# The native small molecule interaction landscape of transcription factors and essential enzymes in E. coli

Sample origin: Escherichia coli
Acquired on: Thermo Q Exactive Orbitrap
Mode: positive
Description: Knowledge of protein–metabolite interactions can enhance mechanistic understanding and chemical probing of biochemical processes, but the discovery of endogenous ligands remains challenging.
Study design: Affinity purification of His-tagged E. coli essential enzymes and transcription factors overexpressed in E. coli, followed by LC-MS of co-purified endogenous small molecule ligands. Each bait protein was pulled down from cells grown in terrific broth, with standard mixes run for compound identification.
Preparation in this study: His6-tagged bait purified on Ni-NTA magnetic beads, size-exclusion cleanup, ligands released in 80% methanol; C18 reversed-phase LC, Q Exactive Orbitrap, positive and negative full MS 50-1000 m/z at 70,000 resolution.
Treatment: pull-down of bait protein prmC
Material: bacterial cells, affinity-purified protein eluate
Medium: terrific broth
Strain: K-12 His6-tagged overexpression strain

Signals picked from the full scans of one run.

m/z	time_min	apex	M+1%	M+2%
610.864	1.14	2.0e6	9	-
212.935	1.14	2.0e6	-	-
442.900	1.14	8.9e5	-	-
170.950	1.14	4.1e5	-	-
888.709	1.14	2.9e5	-	-
190.953	1.14	2.1e5	-	-
136.112	1.16	2.2e6	11	-
183.185	1.16	3.9e5	-	-
178.158	1.16	2.3e5	-	-
158.154	1.16	1.9e5	-	-
1169.871	1.16	1.8e5	-	-
899.887	1.16	1.8e5	-	-
242.283	1.16	1.7e5	-	-
203.246	1.16	1.4e5	-	-
1253.853	1.16	1.3e5	-	-
116.143	1.18	1.4e6	-	-
581.997	1.18	4.6e5	-	-
199.216	1.18	2.5e5	-	-
184.057	1.18	1.9e5	-	-
253.931	1.18	1.8e5	-	-
239.088	1.18	1.6e5	-	-
917.924	1.20	2.5e5	-	-
247.071	1.20	1.8e5	-	-
564.963	1.20	1.6e5	-	-
837.888	1.20	1.6e5	-	-
330.050	1.20	1.5e5	-	-
668.822	1.20	1.2e5	-	-
811.960	1.20	1.2e5	-	-
144.138	1.22	1.5e5	-	-
248.083	1.22	9.9e4	-	-
128.915	1.24	2.2e5	-	-
498.992	1.24	1.5e5	-	-
396.816	1.24	1.0e5	-	-
304.026	1.26	1.2e5	-	-
203.242	1.28	1.2e5	-	-
117.147	1.28	1.1e5	-	-
120.123	1.30	9.8e4	-	-
499.017	1.32	1.0e5	-	-
330.845	1.34	1.7e5	-	-
433.020	1.34	1.2e5	-	-
290.852	1.36	2.0e5	-	-
222.086	1.36	1.2e5	-	-
353.035	1.40	1.2e5	-	-
265.134	1.42	1.4e5	-	-
118.088	1.44	3.0e5	-	-
235.331	1.44	1.1e5	-	-
184.888	1.46	2.7e5	-	-
265.131	1.46	1.2e5	-	-
235.140	1.46	1.1e5	-	-
180.096	1.48	3.2e6	7	-
224.881	1.50	2.2e5	-	-
235.334	1.50	1.3e5	-	-
297.211	1.52	2.7e5	-	-
257.219	1.58	6.7e5	-	-
118.157	1.58	2.1e5	-	-
403.175	1.58	1.7e5	-	-
469.147	1.58	1.5e5	-	-
118.089	1.62	2.5e5	-	-
162.906	1.64	9.8e4	-	-
492.403	1.91	1.9e5	-	-
356.855	1.93	2.2e5	-	-
396.847	1.93	1.5e5	-	-
462.818	1.93	9.9e4	-	-
250.891	1.98	6.4e5	-	-
290.883	1.98	4.6e5	-	-
184.919	1.98	4.2e5	-	-
146.925	1.98	1.7e5	-	-
334.873	1.98	1.5e5	-	-
265.361	1.98	1.4e5	-	-
302.034	1.98	1.3e5	-	-
196.070	2.00	1.1e5	-	-
144.927	2.04	2.3e6	-	-
160.901	2.06	1.6e5	-	-
155.920	2.06	1.0e5	-	-
129.957	2.15	1.3e5	-	-
202.083	2.15	1.2e5	-	-
265.365	2.17	1.2e5	-	-
116.143	2.19	8.2e5	-	-
156.078	2.25	1.9e5	-	-
126.127	2.28	1.0e5	-	-
203.247	2.36	3.5e5	-	-
118.088	2.36	1.7e5	-	-
155.154	2.38	2.2e5	-	-
265.136	2.40	1.0e5	-	-
177.055	2.47	2.4e5	-	-
265.132	2.47	1.4e5	-	-
118.158	2.57	1.4e5	-	-
218.082	2.60	2.8e5	-	-
304.096	2.62	1.6e5	-	-
157.988	2.70	1.2e5	-	-
217.047	2.70	1.0e5	-	-
302.100	2.72	3.1e5	-	-
321.167	2.72	2.8e5	16	48
265.133	2.83	1.5e5	-	-
156.990	2.85	1.3e5	-	-
118.088	2.87	1.6e5	-	-
362.193	3.04	1.6e5	-	-
118.088	3.11	1.8e5	-	-
141.102	3.22	1.3e5	-	-
267.254	3.24	1.7e6	-	-
